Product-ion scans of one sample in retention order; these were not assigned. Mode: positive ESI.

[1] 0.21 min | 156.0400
mz = 51.0242, h = 28; mz = 55.9335, h = 59; mz = 56.9634, h = 100; mz = 84.9380, h = 62; mz = 139.9078, h = 6.

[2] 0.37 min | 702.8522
mz = 80.9459, h = 95; mz = 82.9440, h = 81; mz = 90.9759, h = 100; mz = 138.9052, h = 5; mz = 140.9048, h = 4; mz = 158.9582, h = 19; mz = 161.8177, h = 5; mz = 208.8967, h = 16; mz = 227.8487, h = 27; mz = 262.8742, h = 10; mz = 262.9033, h = 10.

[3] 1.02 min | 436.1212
mz = 56.0479, h = 20; mz = 58.9582, h = 100; mz = 69.0351, h = 60; mz = 117.0623, h = 69; mz = 134.0194, h = 28; mz = 168.0648, h = 48; mz = 175.0875, h = 36; mz = 200.8078, h = 26; mz = 205.0753, h = 28; mz = 212.0698, h = 33; mz = 217.0534, h = 36; mz = 225.0993, h = 51; mz = 230.1118, h = 29; mz = 251.1050, h = 62.

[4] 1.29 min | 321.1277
mz = 56.9627, h = 17; mz = 57.0717, h = 14; mz = 77.0373, h = 100; mz = 78.9638, h = 20; mz = 79.0500, h = 18; mz = 81.0701, h = 27; mz = 83.0574, h = 41; mz = 91.0499, h = 34; mz = 93.0650, h = 14; mz = 115.0477, h = 53; mz = 119.0293, h = 35; mz = 152.0569, h = 37; mz = 162.0384, h = 50; mz = 163.0516, h = 22; mz = 170.0761, h = 37; mz = 216.0279, h = 27; mz = 223.0505, h = 15; mz = 234.0865, h = 26.

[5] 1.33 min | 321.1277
mz = 55.0146, h = 74; mz = 55.0268, h = 91; mz = 61.0110, h = 94; mz = 68.9447, h = 52; mz = 77.0368, h = 48; mz = 79.0499, h = 69; mz = 110.9779, h = 21; mz = 115.0532, h = 100; mz = 128.0598, h = 35; mz = 165.0756, h = 6; mz = 166.0594, h = 27; mz = 191.0647, h = 86; mz = 202.0714, h = 54; mz = 262.0732, h = 11.

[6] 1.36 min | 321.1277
mz = 52.9991, h = 53; mz = 58.0641, h = 79; mz = 60.0779, h = 50; mz = 66.0314, h = 32; mz = 91.0513, h = 32; mz = 96.9979, h = 58; mz = 103.0555, h = 48; mz = 117.0524, h = 70; mz = 119.0835, h = 39; mz = 122.0607, h = 28; mz = 132.0426, h = 42; mz = 134.0576, h = 75; mz = 165.0663, h = 49; mz = 178.0885, h = 29; mz = 203.0668, h = 65; mz = 209.1062, h = 58; mz = 222.1065, h = 57; mz = 234.0608, h = 100.

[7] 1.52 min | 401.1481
mz = 67.0466, h = 68; mz = 69.0661, h = 100; mz = 70.0555, h = 75; mz = 77.0307, h = 44; mz = 91.0414, h = 41; mz = 93.0595, h = 27; mz = 103.0468, h = 50; mz = 127.0404, h = 61; mz = 136.0580, h = 28; mz = 168.0314, h = 42; mz = 171.0804, h = 30; mz = 184.0898, h = 34; mz = 185.0721, h = 45; mz = 195.0756, h = 37; mz = 216.1324, h = 41; mz = 242.0712, h = 35; mz = 259.0687, h = 31; mz = 304.8601, h = 34.

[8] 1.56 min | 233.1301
mz = 56.9669, h = 11; mz = 57.0673, h = 97; mz = 61.0092, h = 93; mz = 63.0043, h = 20; mz = 65.0366, h = 100; mz = 72.0461, h = 26; mz = 77.0354, h = 30; mz = 79.0560, h = 23; mz = 114.0339, h = 17; mz = 120.0814, h = 24; mz = 141.0485, h = 26; mz = 188.0544, h = 18.

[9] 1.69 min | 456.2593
mz = 91.0526, h = 31; mz = 107.0605, h = 27; mz = 119.0578, h = 20; mz = 120.0794, h = 25; mz = 131.0679, h = 28; mz = 192.0772, h = 24; mz = 204.0800, h = 100; mz = 205.0838, h = 89; mz = 206.0904, h = 29; mz = 231.0988, h = 29; mz = 268.0942, h = 27; mz = 293.0994, h = 36; mz = 295.1182, h = 39; mz = 296.1256, h = 76; mz = 297.1277, h = 22; mz = 309.1314, h = 23; mz = 310.1248, h = 69; mz = 311.1291, h = 31.

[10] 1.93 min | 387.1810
mz = 77.0302, h = 54; mz = 79.0460, h = 33; mz = 91.0434, h = 7; mz = 103.0424, h = 17; mz = 105.0583, h = 100; mz = 106.0631, h = 7; mz = 118.0521, h = 14; mz = 119.0583, h = 8; mz = 123.0287, h = 4; mz = 168.0617, h = 8; mz = 169.0701, h = 12.

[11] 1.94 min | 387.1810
mz = 77.0296, h = 56; mz = 78.0334, h = 5; mz = 79.0446, h = 53; mz = 91.0441, h = 6; mz = 103.0428, h = 21; mz = 105.0582, h = 100; mz = 106.0611, h = 10; mz = 118.0520, h = 11; mz = 119.0571, h = 5; mz = 168.0611, h = 5; mz = 169.0668, h = 15; mz = 183.0685, h = 7; mz = 210.0863, h = 5.

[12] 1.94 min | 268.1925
mz = 51.0173, h = 15; mz = 65.0308, h = 29; mz = 66.0387, h = 33; mz = 77.0303, h = 44; mz = 80.0407, h = 39; mz = 91.0428, h = 60; mz = 93.0480, h = 13; mz = 106.0541, h = 12; mz = 117.0436, h = 30; mz = 118.0520, h = 91; mz = 128.0459, h = 23; mz = 129.0547, h = 20; mz = 154.0482, h = 13; mz = 166.0473, h = 26; mz = 167.0531, h = 100; mz = 168.0609, h = 94; mz = 169.0665, h = 13; mz = 183.0690, h = 19.

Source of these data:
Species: Antarctic bacteria
Mass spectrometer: Agilent QTOF
Study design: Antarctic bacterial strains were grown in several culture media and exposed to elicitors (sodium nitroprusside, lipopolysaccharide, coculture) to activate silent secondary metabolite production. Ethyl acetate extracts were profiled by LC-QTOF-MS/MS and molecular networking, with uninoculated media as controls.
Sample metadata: treatment: sodium nitroprusside (SNP); medium: ISP4
Study: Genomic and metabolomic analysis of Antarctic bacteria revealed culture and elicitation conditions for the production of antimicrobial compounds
